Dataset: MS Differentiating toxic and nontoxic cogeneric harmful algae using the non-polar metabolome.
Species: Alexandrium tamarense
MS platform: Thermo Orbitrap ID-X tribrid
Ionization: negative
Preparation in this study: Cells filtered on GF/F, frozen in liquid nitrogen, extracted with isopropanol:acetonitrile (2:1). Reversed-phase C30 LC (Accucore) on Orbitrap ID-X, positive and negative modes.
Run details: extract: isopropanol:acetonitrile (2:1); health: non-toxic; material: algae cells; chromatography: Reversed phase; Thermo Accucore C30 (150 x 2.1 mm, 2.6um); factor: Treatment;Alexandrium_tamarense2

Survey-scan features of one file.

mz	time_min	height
981.524	5.12	6.3e5
675.476	5.12	2.1e5
1327.990	5.12	1.5e5
685.505	5.13	5.5e5
789.625	5.13	5.1e5
639.484	5.13	3.8e5
248.961	5.13	3.8e5
844.607	5.13	3.1e5
1328.993	5.13	2.0e5
341.004	5.13	1.7e5
323.013	5.13	1.4e5
779.652	5.14	6.2e5
728.515	5.14	5.1e5
719.656	5.14	2.9e5
797.499	5.15	2.1e5
774.465	5.16	3.6e5
728.475	5.16	2.1e5
811.552	5.17	5.7e5
801.523	5.17	2.0e5
1080.698	5.17	2.0e5
1067.627	5.17	1.4e5
759.551	5.17	1.3e5
855.559	5.18	4.5e5
925.530	5.18	1.5e5
653.480	5.19	8.0e5
805.668	5.19	5.4e5
613.331	5.19	1.6e5
695.452	5.19	1.5e5
1227.670	5.20	6.7e5
652.484	5.20	2.1e5
800.481	5.20	1.5e5
355.019	5.20	1.5e5
626.468	5.21	2.5e5
753.556	5.21	2.3e5
627.465	5.22	8.7e5
785.566	5.22	8.5e5
749.534	5.22	4.1e5
853.554	5.22	2.3e5
695.503	5.22	2.3e5
537.490	5.22	2.1e5
649.513	5.22	1.7e5
686.503	5.23	8.2e5
584.525	5.23	5.7e5
781.563	5.23	3.0e5
571.497	5.23	2.2e5
577.520	5.23	1.7e5
971.678	5.23	1.7e5
1253.974	5.23	6.3e5
845.630	5.23	2.5e5
800.553	5.23	2.0e5
511.485	5.23	1.7e5
662.536	5.23	1.4e5
1094.479	5.23	1.4e5
665.500	5.24	7.1e5
1066.655	5.24	7.0e5
625.460	5.24	3.4e5
791.641	5.24	1.6e5
638.536	5.24	1.5e5
795.615	5.24	1.5e5
843.537	5.24	1.4e5
731.594	5.24	1.4e5
1019.665	5.24	1.4e5
819.615	5.24	1.4e5
1225.982	5.25	4.4e5
1279.973	5.25	4.0e5
1115.609	5.25	3.5e5
1095.475	5.25	2.2e5
1626.109	5.25	1.9e5
509.495	5.25	1.9e5
580.494	5.25	1.8e5
507.479	5.25	1.5e5
736.535	5.26	6.2e5
855.636	5.26	3.4e5
255.233	5.26	2.0e5
1093.477	5.26	1.9e5
1252.976	5.26	1.4e5
983.539	5.27	5.7e5
622.541	5.27	3.3e5
1490.057	5.27	3.3e5
706.563	5.27	2.3e5
967.543	5.27	1.6e5
658.518	5.28	6.9e5
782.525	5.28	6.5e5
173.436	5.28	3.2e5
858.548	5.28	2.0e5
764.581	5.28	2.0e5
945.203	5.28	2.0e5
1685.086	5.28	1.8e5
961.962	5.28	1.7e5
168.836	5.28	1.7e5
962.978	5.28	1.5e5
1699.092	5.29	2.8e5
1836.062	5.29	2.6e5
746.487	5.29	2.2e5
1542.024	5.29	1.8e5
923.643	5.29	1.7e5
1570.037	5.30	5.8e5
1572.042	5.30	5.0e5
173.435	5.30	3.9e5
1027.494	5.30	2.7e5
997.519	5.30	2.2e5
952.517	5.30	2.0e5
749.467	5.30	1.6e5
1041.509	5.30	1.5e5
1932.051	5.30	1.4e5
1085.499	5.31	1.4e5
1725.109	5.32	5.5e5
1837.066	5.32	3.4e5
1132.825	5.32	2.2e5
1571.040	5.33	8.7e5
1023.522	5.34	3.8e5
704.516	5.34	2.4e5
1069.666	5.34	1.7e5
1089.504	5.34	1.6e5
705.512	5.35	5.7e5
884.564	5.35	3.7e5
1696.085	5.35	3.5e5
801.565	5.35	3.2e5
1517.059	5.35	2.9e5
664.309	5.35	2.1e5
628.552	5.35	2.0e5
1479.042	5.35	5.0e5
1045.532	5.35	3.3e5
722.504	5.35	1.7e5
598.497	5.35	1.5e5
694.563	5.36	8.3e5
1354.005	5.36	3.3e5
676.513	5.36	2.1e5
687.615	5.36	1.9e5
819.586	5.36	1.8e5
831.559	5.36	1.4e5
797.500	5.37	7.6e5
787.552	5.37	6.5e5
905.652	5.37	4.7e5
667.515	5.37	2.3e5
796.503	5.37	2.2e5
820.619	5.37	1.6e5
844.607	5.37	1.5e5
684.488	5.37	1.4e5
843.546	5.37	1.4e5
846.634	5.37	1.4e5
800.626	5.38	8.8e5
775.558	5.38	4.3e5
1380.005	5.38	2.6e5
781.563	5.38	2.4e5
560.481	5.38	2.3e5
819.615	5.38	1.8e5
1121.934	5.39	5.0e5
897.662	5.39	1.9e5
799.482	5.40	5.6e5
1043.586	5.40	3.8e5
845.630	5.40	2.2e5
527.433	5.40	1.9e5
580.530	5.40	1.5e5
1037.511	5.41	4.4e5
255.233	5.41	3.3e5
947.678	5.41	3.1e5
507.443	5.41	2.7e5
776.561	5.41	2.1e5
959.496	5.41	1.7e5
678.476	5.41	1.5e5
1895.053	5.41	1.4e5
1382.010	5.41	1.4e5
985.544	5.42	6.9e5
869.561	5.42	4.7e5
991.505	5.42	2.9e5
1147.950	5.42	2.1e5
1275.889	5.42	2.1e5
743.583	5.42	1.7e5
1620.052	5.42	1.4e5
1608.052	5.43	2.5e5
915.552	5.43	1.4e5
1636.046	5.44	8.3e5
367.358	5.44	5.8e5
1007.865	5.44	4.1e5
791.545	5.44	3.9e5
1305.900	5.45	2.5e5
917.485	5.45	1.9e5
789.625	5.45	1.6e5
898.665	5.45	1.5e5
467.284	5.46	5.4e5
913.534	5.46	3.4e5
1363.942	5.46	2.3e5
923.512	5.46	2.0e5
159.975	5.46	1.9e5
952.548	5.46	4.1e5
986.540	5.46	2.0e5
1381.024	5.46	1.6e5
887.626	5.46	1.5e5
1378.044	5.47	8.7e5
1634.068	5.47	5.7e5
1033.881	5.47	5.6e5
825.498	5.47	5.2e5
858.595	5.47	2.5e5
900.621	5.47	1.9e5
368.361	5.47	1.5e5
1082.773	5.47	1.4e5
1163.381	5.47	1.3e5
717.615	5.48	7.3e5
1504.091	5.48	3.1e5
847.646	5.48	2.2e5
173.436	5.48	1.6e5
1761.119	5.49	1.7e5
789.625	5.49	1.6e5
823.515	5.51	2.2e5
1406.038	5.51	2.1e5
707.656	5.51	1.8e5
1630.138	5.51	1.7e5
577.520	5.51	1.6e5
521.495	5.51	1.5e5
537.490	5.51	1.4e5
827.539	5.52	7.6e5
595.542	5.52	5.8e5
880.579	5.52	3.8e5
858.548	5.52	2.2e5
248.961	5.52	2.1e5
1760.115	5.52	1.6e5
719.656	5.52	1.6e5
951.546	5.53	3.2e5
821.631	5.53	2.3e5
694.563	5.55	7.2e5
299.099	5.55	4.1e5
345.104	5.55	2.2e5
1609.148	5.55	1.6e5
1634.160	5.57	1.6e5
1739.125	5.58	2.2e5
1035.532	5.58	1.6e5
869.553	5.58	1.7e5
1153.942	5.59	9.5e5
953.529	5.59	9.0e5
789.565	5.59	7.8e5
691.500	5.59	5.8e5
697.468	5.59	4.9e5
719.594	5.59	4.2e5
745.599	5.59	2.9e5
586.476	5.59	2.6e5
645.495	5.59	2.1e5
799.582	5.59	1.8e5
523.511	5.59	1.4e5
787.594	5.60	5.3e5
1179.942	5.60	4.5e5
745.610	5.60	3.8e5
1152.945	5.60	1.9e5
856.607	5.60	1.6e5
815.641	5.61	1.4e5
585.473	5.62	6.4e5
535.474	5.62	4.7e5
674.503	5.62	2.4e5
657.531	5.62	1.9e5
1088.664	5.62	1.8e5
1448.047	5.62	1.6e5
882.655	5.62	1.5e5
942.661	5.63	3.1e5
997.693	5.63	2.9e5
1205.957	5.63	1.7e5
1179.958	5.64	2.8e5
591.535	5.64	1.5e5
1860.380	5.65	5.3e5
998.550	5.65	4.3e5
805.620	5.65	2.9e5
610.541	5.65	2.8e5
733.610	5.65	1.6e5
1015.976	5.65	1.6e5
881.652	5.66	2.6e5
1121.694	5.67	1.4e5
1177.982	5.67	1.3e5
892.660	5.67	1.3e5
847.646	5.68	4.1e5
1205.974	5.68	3.4e5
1231.973	5.68	2.0e5
551.506	5.68	1.8e5
871.646	5.68	1.7e5
691.661	5.68	1.7e5
737.536	5.69	5.5e5
293.176	5.69	3.9e5
985.474	5.69	2.9e5
759.626	5.69	2.2e5
691.552	5.69	2.1e5
841.656	5.69	1.7e5
1353.831	5.69	1.6e5
994.563	5.69	1.5e5
705.676	5.69	1.4e5
993.560	5.69	1.3e5
1006.002	5.70	7.5e5
691.599	5.70	6.3e5
745.578	5.70	5.3e5
708.578	5.70	3.7e5
661.505	5.70	2.2e5
703.661	5.70	2.0e5
1032.018	5.70	1.6e5
751.584	5.70	1.5e5
807.578	5.70	1.4e5
1247.310	5.70	6.0e5
595.541	5.70	4.8e5
593.487	5.70	3.3e5
781.543	5.70	2.7e5
687.520	5.70	2.4e5
547.399	5.70	1.8e5
515.472	5.71	5.8e5
777.600	5.71	5.7e5
663.629	5.71	5.2e5
705.512	5.71	4.2e5
639.477	5.71	3.3e5
591.404	5.71	2.6e5
565.405	5.71	2.6e5
727.507	5.71	1.9e5
869.628	5.71	1.8e5
542.492	5.71	1.7e5
730.531	5.71	1.6e5
1550.033	5.71	1.5e5
1676.079	5.71	1.5e5
590.408	5.71	1.3e5
731.528	5.72	5.7e5
1490.058	5.72	2.5e5
723.484	5.72	2.3e5
634.622	5.72	2.0e5
717.615	5.72	1.8e5
677.492	5.72	1.8e5
1600.048	5.72	1.6e5
1626.064	5.73	3.0e5
173.436	5.73	2.1e5
248.961	5.73	1.8e5
844.595	5.73	1.6e5
1832.050	5.74	2.5e5
1672.914	5.75	1.9e5
173.435	5.76	2.4e5
773.499	5.76	2.1e5
1896.084	5.76	1.6e5
973.512	5.77	8.4e5
938.537	5.77	7.9e5
848.348	5.77	5.6e5
1000.529	5.77	3.1e5
1876.077	5.78	4.2e5
1119.515	5.78	3.0e5
799.515	5.78	1.7e5
691.500	5.78	1.5e5
705.579	5.79	7.3e5
1652.079	5.79	1.5e5
1081.560	5.79	1.4e5
1095.523	5.79	1.4e5
778.560	5.80	1.7e5
757.543	5.80	1.5e5
1670.137	5.80	1.3e5
1121.520	5.81	1.4e5
724.519	5.82	5.6e5
790.568	5.82	1.4e5
678.529	5.82	4.4e5
988.709	5.82	3.6e5
1549.084	5.82	2.5e5
799.582	5.82	1.9e5
750.608	5.82	1.5e5
715.533	5.83	3.7e5
600.512	5.83	2.5e5
749.499	5.84	8.1e5
748.503	5.84	2.3e5
300.992	5.84	1.8e5
857.651	5.84	1.5e5
967.509	5.85	5.4e5
749.605	5.85	2.8e5
775.621	5.85	2.3e5
1027.602	5.85	1.7e5
796.540	5.85	1.6e5
821.630	5.85	1.5e5
789.565	5.86	4.9e5
921.503	5.86	2.5e5
825.604	5.86	2.0e5
608.526	5.86	1.7e5
750.550	5.86	1.6e5
1258.005	5.87	5.2e5
1576.047	5.87	4.7e5
1662.872	5.87	3.1e5
212.911	5.87	1.4e5
1053.532	5.87	1.3e5
672.534	5.88	2.3e5
1284.004	5.88	1.5e5
1257.009	5.88	1.5e5
1018.530	5.89	5.8e5
637.505	5.89	5.2e5
551.517	5.89	3.9e5
159.975	5.90	4.2e5
627.476	5.90	2.1e5
657.531	5.90	1.8e5
847.646	5.90	1.8e5
907.667	5.91	1.5e5
830.592	5.93	9.1e5
707.527	5.93	6.0e5
706.531	5.93	1.8e5
156.981	5.93	1.8e5
708.578	5.93	1.7e5
1033.666	5.94	2.3e5
1382.749	5.94	2.2e5
1346.750	5.94	1.7e5
883.523	5.94	1.7e5
709.562	5.94	1.4e5
986.707	5.95	2.3e5
1383.753	5.96	1.7e5
844.595	5.97	1.4e5
1255.702	5.99	5.9e5
817.657	6.00	5.8e5
679.552	6.00	1.7e5
